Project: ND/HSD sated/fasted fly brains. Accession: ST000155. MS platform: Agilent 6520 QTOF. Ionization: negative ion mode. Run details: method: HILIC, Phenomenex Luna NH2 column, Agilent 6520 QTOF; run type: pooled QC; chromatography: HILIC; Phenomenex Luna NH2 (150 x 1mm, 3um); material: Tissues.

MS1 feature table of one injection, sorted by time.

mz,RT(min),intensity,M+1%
219.175,2.24,1.4e3,-
362.209,2.24,1.4e3,-
355.167,2.24,1.2e3,-
342.249,2.24,1.1e3,-
268.977,2.24,7.9e2,-
290.212,2.25,2.2e3,-
293.231,2.25,2.2e3,-
308.223,2.25,1.6e3,-
334.235,2.25,1.3e3,-
389.262,2.25,1.2e3,-
115.040,2.25,9.2e2,-
614.539,2.27,8.3e2,-
209.069,2.27,7.6e2,-
386.250,2.27,7.4e2,-
423.148,2.29,2.1e3,-
265.108,2.29,1.7e3,-
176.927,2.29,9.8e2,-
299.260,2.29,7.9e2,-
313.097,2.29,7.5e2,-
717.523,2.29,6.8e2,-
255.092,2.30,1.3e3,-
375.207,2.30,1.1e3,-
269.034,2.30,1.1e3,-
366.229,2.30,8.0e2,-
311.233,2.30,7.7e2,-
284.271,2.32,9.8e2,-
208.070,2.32,7.7e2,-
254.905,2.32,6.8e2,-
428.337,2.32,6.7e2,-
134.969,2.34,7.3e2,-
225.062,2.39,8.2e2,-
330.226,2.40,2.2e3,-
391.211,2.40,1.7e3,-
355.263,2.40,1.3e3,-
1030.014,2.40,9.0e2,-
285.110,2.40,8.8e2,-
391.202,2.42,2.1e3,-
395.214,2.42,9.5e2,-
394.216,2.42,7.7e2,-
766.515,2.42,7.7e2,-
